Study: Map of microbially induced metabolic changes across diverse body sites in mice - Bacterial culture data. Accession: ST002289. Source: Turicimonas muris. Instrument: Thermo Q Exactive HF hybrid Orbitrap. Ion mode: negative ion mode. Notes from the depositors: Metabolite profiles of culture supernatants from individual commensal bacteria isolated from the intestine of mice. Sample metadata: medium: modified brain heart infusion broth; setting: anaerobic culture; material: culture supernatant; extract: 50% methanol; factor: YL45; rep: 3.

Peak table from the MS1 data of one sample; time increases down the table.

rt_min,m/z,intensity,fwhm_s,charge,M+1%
0.62,205.839,7.8e4,6,-,-
0.62,207.836,7.0e4,8,-,-
0.62,193.815,3.7e4,11,-,-
0.62,213.888,3.3e4,10,-,-
0.62,215.885,1.8e4,10,-,-
0.62,271.833,1.6e4,5,-,-
0.62,269.836,1.6e4,7,-,-
0.63,297.732,6.7e4,5,1,13
0.63,295.735,4.6e4,5,-,-
0.64,291.784,2.2e4,5,-,-
0.64,230.868,2.1e4,8,-,-
0.64,293.781,2.1e4,5,1,17
0.64,156.012,2.0e4,5,-,-
0.64,131.944,1.9e4,8,-,-
0.64,298.855,1.1e4,4,-,-
0.65,169.833,2.7e4,7,-,-
0.65,171.831,1.1e4,7,-,-
0.67,141.019,7.3e4,3,-,-
0.67,166.050,6.8e4,5,-,-
0.67,123.008,6.0e4,3,-,-
0.67,138.019,2.2e4,4,-,-
0.67,112.040,1.6e4,4,-,-
0.67,159.011,1.5e4,3,-,-
0.68,200.092,6.0e4,3,-,-
0.68,195.113,5.2e4,4,-,-
0.68,192.928,4.4e4,3,-,-
0.68,146.923,4.2e4,3,-,-
0.68,139.944,3.9e4,4,-,-
0.68,131.071,3.9e4,3,-,-
0.68,90.933,1.9e4,3,-,-
0.68,194.923,1.6e4,4,-,-
0.68,148.918,1.5e4,3,-,-
0.68,159.065,1.1e4,3,-,-
0.69,135.894,7.6e4,4,-,-
0.69,152.035,7.3e4,3,-,-
0.69,157.011,5.6e4,3,-,-
0.69,84.009,5.0e4,4,-,-
0.69,110.035,4.6e4,4,-,-
0.69,102.956,3.5e4,3,-,-
0.69,200.128,3.1e4,3,-,-
0.69,132.900,2.8e4,4,-,-
0.69,184.934,2.6e4,3,-,-
0.69,84.990,2.4e4,3,-,-
0.69,146.927,2.2e4,6,-,-
0.69,158.081,2.1e4,11,-,-
0.69,145.930,2.1e4,4,-,-
0.69,137.891,1.8e4,7,-,-
0.69,202.907,1.7e4,10,-,-
0.69,214.086,1.6e4,3,-,-
0.69,138.055,1.3e4,3,-,-
0.69,169.863,1.3e4,4,-,-
0.69,181.939,1.3e4,2,-,-
0.69,150.889,1.2e4,4,-,-
0.69,92.928,1.2e4,3,-,-
0.69,73.970,1.2e4,3,-,-
0.69,109.029,1.2e4,3,-,-
0.70,125.928,1.1e5,2,-,-
0.70,201.801,9.3e4,9,-,-
0.70,182.988,8.1e4,3,-,-
0.70,297.732,7.5e4,3,-,-
0.70,187.097,6.8e4,3,-,-
0.70,313.835,5.8e4,7,1,10
0.70,329.232,5.3e4,4,1,19
0.70,295.735,4.8e4,3,-,-
0.70,100.914,3.5e4,4,-,-
0.70,299.729,3.5e4,3,-,-
0.70,115.943,3.1e4,5,-,-
0.70,141.020,3.1e4,3,-,-
0.70,145.050,3.0e4,3,-,-
0.70,229.097,2.7e4,3,-,-
0.70,160.841,2.7e4,4,-,-
0.70,128.928,2.4e4,4,-,-
0.70,170.045,2.4e4,4,-,-
0.70,162.838,2.2e4,9,-,-
0.70,144.955,2.2e4,4,-,-
0.70,191.019,2.2e4,4,-,-
0.70,115.897,2.0e4,4,-,-
0.70,228.993,2.0e4,3,-,-
0.70,212.910,1.8e4,3,-,-
0.70,257.818,1.7e4,3,-,-
0.70,176.071,1.7e4,3,-,-
0.70,255.821,1.7e4,3,-,-
0.70,144.890,1.5e4,4,-,-
0.71,235.819,1.0e5,4,1,4
0.71,153.868,6.1e4,10,-,-
0.71,100.952,5.4e4,3,1,10
0.71,232.824,4.4e4,4,-,-
0.71,253.793,4.2e4,4,-,-
0.71,334.744,3.8e4,4,1,32
0.71,155.865,3.6e4,10,-,-
0.71,255.790,3.3e4,4,-,-
0.71,129.936,3.2e4,4,-,-
0.71,121.004,2.8e4,4,-,-
0.71,139.002,2.7e4,4,-,-
0.71,353.717,2.6e4,2,-,-
0.71,100.926,2.4e4,4,-,-
0.71,205.885,1.9e4,3,-,-
0.71,330.103,1.7e4,5,-,-
0.71,355.714,1.7e4,2,-,-
0.71,219.832,1.6e4,5,-,-
